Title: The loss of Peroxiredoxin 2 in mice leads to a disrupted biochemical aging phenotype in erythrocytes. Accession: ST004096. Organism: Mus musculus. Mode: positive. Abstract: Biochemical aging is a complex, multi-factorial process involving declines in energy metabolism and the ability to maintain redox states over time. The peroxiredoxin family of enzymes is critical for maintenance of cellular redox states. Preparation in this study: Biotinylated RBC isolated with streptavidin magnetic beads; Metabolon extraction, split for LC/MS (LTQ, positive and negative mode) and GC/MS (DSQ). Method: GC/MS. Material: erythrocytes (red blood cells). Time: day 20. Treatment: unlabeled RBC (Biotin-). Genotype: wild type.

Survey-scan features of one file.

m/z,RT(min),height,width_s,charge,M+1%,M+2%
203.1,15.38,7.0e4,1,-,-,-
87.0,15.38,6.6e4,2,-,-,-
428.9,15.39,1.1e5,1,-,-,-
162.9,15.39,8.7e4,5,-,-,-
95.3,15.39,8.0e4,2,-,-,-
146.4,15.39,1.3e5,3,-,-,-
223.2,15.39,6.7e4,1,-,-,-
131.4,15.40,7.9e4,2,-,-,-
178.8,15.40,6.8e4,4,-,-,-
71.8,15.40,6.5e4,2,-,-,-
354.7,15.41,8.7e4,4,-,-,-
55.1,15.42,7.8e4,7,-,-,-
399.2,15.42,7.1e4,1,-,-,-
219.2,15.42,6.9e4,1,-,-,-
96.9,15.42,7.9e4,1,-,-,-
81.2,15.42,7.4e4,1,-,-,-
324.5,15.42,6.9e4,2,-,-,-
415.2,15.43,8.8e4,5,-,-,-
327.2,15.43,8.8e4,2,-,-,-
177.1,15.43,1.2e5,5,-,-,-
340.1,15.43,8.8e4,7,-,-,-
131.9,15.43,6.7e4,2,-,-,-
328.0,15.44,9.0e4,1,-,-,-
77.0,15.44,6.3e4,7,-,-,-
253.1,15.44,7.2e4,5,-,-,-
250.9,15.44,6.6e4,4,-,-,-
339.1,15.45,7.2e4,2,-,-,-
119.1,15.46,8.4e4,3,-,-,-
192.1,15.47,1.6e5,2,-,-,-
431.0,15.47,1.1e5,1,-,-,-
429.3,15.48,1.2e5,2,-,-,-
280.3,15.49,1.3e5,7,-,-,-
146.0,15.49,9.5e4,2,-,-,-
210.2,15.49,8.0e4,3,-,-,-
205.0,15.49,1.3e5,2,-,-,-
163.1,15.49,7.9e4,1,-,-,-
249.1,15.49,1.1e5,5,-,-,-
190.4,15.49,8.2e4,2,-,-,-
220.3,15.49,7.0e4,1,-,-,-
356.0,15.50,8.0e4,1,-,-,-
67.1,15.51,6.3e4,2,-,-,-
416.0,15.51,6.3e4,3,-,-,-
355.1,15.51,1.5e5,7,-,-,-
135.1,15.51,1.1e5,4,-,-,-
118.8,15.51,9.9e4,3,-,-,-
268.1,15.52,6.8e4,2,-,-,-
204.6,15.52,1.1e5,1,-,-,-
430.2,15.52,9.0e4,3,-,-,-
325.1,15.52,2.1e5,14,-,-,-
251.1,15.52,8.3e4,3,-,-,-
59.1,15.52,7.9e4,13,-,-,-
431.5,15.53,6.8e4,1,-,-,-
190.4,15.53,1.4e5,1,-,-,-
205.0,15.53,1.2e5,4,-,-,-
132.2,15.53,9.8e4,3,-,-,-
129.2,15.53,7.8e4,2,-,-,-
339.8,15.53,6.2e4,3,-,-,-
205.4,15.54,1.7e5,3,-,-,-
96.0,15.54,3.1e5,8,-,-,-
328.0,15.54,8.3e4,2,-,-,-
279.2,15.54,7.1e4,1,-,-,-
145.5,15.54,6.3e4,3,-,-,-
222.2,15.55,6.5e4,4,-,-,-
327.1,15.55,1.7e5,5,-,-,-
194.2,15.55,7.1e4,2,-,-,-
205.9,15.56,1.1e5,2,-,-,-
95.3,15.56,8.5e4,3,-,-,-
415.5,15.56,8.2e4,3,-,-,-
149.3,15.56,7.5e4,2,-,-,-
205.2,15.57,1.3e5,3,-,-,-
269.3,15.57,6.6e4,2,-,-,-
220.8,15.58,9.1e4,3,-,-,-
72.3,15.58,1.9e5,2,-,-,-
326.0,15.58,1.3e5,2,-,-,-
163.0,15.58,8.2e4,4,-,-,-
328.0,15.59,8.8e4,2,-,-,-
132.1,15.59,8.1e4,3,-,-,-
135.1,15.59,1.1e5,1,-,-,-
197.2,15.61,8.0e4,2,-,-,-
222.1,15.61,7.0e4,3,-,-,-
323.8,15.61,6.2e4,1,-,-,-
131.3,15.61,7.3e4,2,-,-,-
132.5,15.62,1.1e5,7,-,-,-
210.0,15.62,7.9e4,1,-,-,-
266.4,15.62,1.0e5,1,-,-,-
133.2,15.63,1.6e5,4,-,-,-
326.9,15.63,1.3e5,1,-,-,-
431.1,15.63,6.8e4,2,-,-,-
354.7,15.63,1.2e5,1,-,-,-
325.9,15.63,8.6e4,3,-,-,-
399.2,15.63,6.7e4,2,-,-,-
77.0,15.64,7.4e4,6,-,-,-
295.2,15.64,6.7e4,2,-,-,-
119.0,15.64,1.3e5,2,-,-,-
269.2,15.65,7.5e4,3,-,-,-
326.8,15.65,1.6e5,1,-,-,-
96.6,15.65,1.3e5,2,-,-,-
279.9,15.66,7.8e4,2,-,-,-
284.1,15.66,6.4e4,1,-,-,-
146.7,15.66,2.5e5,3,-,-,-
